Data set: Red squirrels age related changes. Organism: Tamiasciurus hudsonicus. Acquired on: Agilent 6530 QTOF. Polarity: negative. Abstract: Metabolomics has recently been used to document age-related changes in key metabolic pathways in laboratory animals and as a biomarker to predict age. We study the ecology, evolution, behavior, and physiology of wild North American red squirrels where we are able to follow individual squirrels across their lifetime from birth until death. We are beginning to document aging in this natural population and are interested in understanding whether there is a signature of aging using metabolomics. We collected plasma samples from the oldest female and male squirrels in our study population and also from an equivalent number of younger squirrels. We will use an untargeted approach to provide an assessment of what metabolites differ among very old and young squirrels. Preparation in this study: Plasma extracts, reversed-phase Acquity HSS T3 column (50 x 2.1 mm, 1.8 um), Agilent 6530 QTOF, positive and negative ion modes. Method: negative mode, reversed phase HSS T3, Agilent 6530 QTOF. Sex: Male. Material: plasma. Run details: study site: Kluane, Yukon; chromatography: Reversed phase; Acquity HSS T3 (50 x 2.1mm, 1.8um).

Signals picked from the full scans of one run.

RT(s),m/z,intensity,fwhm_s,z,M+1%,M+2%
1371,732.447,6.2e3,12,1,43,-
1371,572.348,5.4e3,5,-,-,-
1371,950.565,5.3e3,11,1,53,-
1371,936.576,5.1e3,7,1,47,35
1371,896.545,3.6e3,3,-,-,-
1371,836.511,2.6e3,7,1,48,84
1371,833.530,2.4e3,5,-,-,-
1371,794.486,2.4e3,9,1,59,-
1371,942.553,2.3e3,5,1,57,-
1371,948.557,2.3e3,6,1,60,-
1371,905.570,2.1e3,4,-,-,-
1371,966.563,2.0e3,4,-,-,-
1371,764.475,1.9e3,6,1,52,-
1371,930.548,1.7e3,8,1,65,-
1371,835.534,1.6e3,6,-,-,-
1371,944.566,1.6e3,3,-,-,-
1371,585.397,1.6e3,5,-,-,-
1371,809.484,1.5e3,8,-,-,-
1371,912.548,1.5e3,8,1,54,-
1371,920.575,4.2e3,4,-,-,-
1371,882.552,3.6e3,5,1,60,65
1371,924.548,2.8e3,6,1,53,73
1371,796.497,2.2e3,11,-,-,-
1372,746.462,3.2e3,8,-,-,-
1372,798.497,2.6e3,6,-,-,-
1372,421.331,2.4e3,10,-,-,-
1372,684.444,2.3e3,4,1,57,-
1372,766.484,1.6e3,6,1,66,-
1372,772.480,1.6e3,2,-,-,-
1372,747.489,1.6e3,5,-,-,-
1372,407.317,8.5e3,6,-,-,-
1372,844.505,8.1e3,14,1,48,-
1372,744.454,7.1e3,6,-,-,-
1372,745.467,3.7e3,6,-,-,-
1372,512.368,2.4e3,5,-,-,-
1372,630.385,2.3e3,6,-,-,-
1372,401.270,2.0e3,3,-,-,-
1372,822.496,2.0e3,6,-,-,-
1372,757.483,1.6e3,5,-,-,-
1373,531.347,7.6e3,3,1,36,-
1373,722.457,6.7e3,5,1,50,26
1373,541.374,5.3e3,3,-,-,-
1373,374.133,5.0e3,3,1,33,-
1373,666.434,5.0e3,3,1,39,-
1373,751.606,4.7e3,3,1,48,-
1373,383.258,4.1e3,3,1,34,-
1373,356.161,3.6e3,3,1,30,-
1373,637.521,3.6e3,2,-,-,-
1373,764.612,3.2e3,3,-,-,-
1373,964.718,3.1e3,3,1,73,-
1373,477.354,2.6e3,4,-,-,-
1373,423.346,2.6e3,5,-,-,-
1373,802.495,2.5e3,6,1,54,-
1373,813.505,2.3e3,9,-,-,-
1373,701.590,2.0e3,4,1,61,-
1373,933.693,1.9e3,2,-,-,-
1373,771.494,1.8e3,5,-,-,-
1373,787.494,1.8e3,5,-,-,-
1373,669.428,1.7e3,9,-,-,-
1373,409.329,1.7e3,4,-,-,-
1373,747.480,1.7e3,9,-,-,-
1373,676.425,1.6e3,7,1,54,-
1373,544.355,1.6e3,3,-,-,-
1373,642.413,1.5e3,3,-,-,-
1373,283.264,1.5e3,4,-,-,-
1373,730.454,1.5e3,6,-,-,-
1373,592.418,1.4e3,3,-,-,-
1373,355.159,8.9e3,4,-,-,-
1373,341.305,8.7e3,4,1,29,-
1373,419.352,8.0e3,3,1,27,-
1373,688.436,7.6e3,3,1,58,-
1373,785.628,7.5e3,3,1,58,-
1373,651.535,7.3e3,3,-,-,-
1373,291.209,6.7e3,2,-,-,-
1373,442.168,6.2e3,4,1,34,-
1373,435.343,5.4e3,4,1,38,-
1373,341.225,4.7e3,2,-,-,-
1373,663.418,4.1e3,4,1,63,43
1373,607.456,3.9e3,4,-,-,-
1373,636.423,3.2e3,3,1,61,-
1373,811.672,3.0e3,3,-,-,-
1373,624.432,3.0e3,4,-,-,-
1373,315.192,2.8e3,3,-,-,-
1373,591.445,2.6e3,4,-,-,-
1373,385.190,2.6e3,4,-,-,-
1373,801.623,2.5e3,3,-,-,-
1373,493.352,2.3e3,5,-,-,-
1373,855.528,2.3e3,20,-,-,-
1373,418.161,2.0e3,2,-,-,-
1373,365.227,1.9e3,3,-,-,-
1373,611.406,1.9e3,4,-,-,-
1373,805.655,1.9e3,3,-,-,-
1373,696.437,1.9e3,4,-,-,-
1373,982.611,1.9e3,2,-,-,-
1373,800.490,1.7e3,4,-,-,-
1373,469.337,1.7e3,3,-,-,-
1373,478.204,1.7e3,4,-,-,-
1373,634.402,1.6e3,4,-,-,-
1373,668.418,1.6e3,3,-,-,-
1373,970.609,1.6e3,2,-,-,-
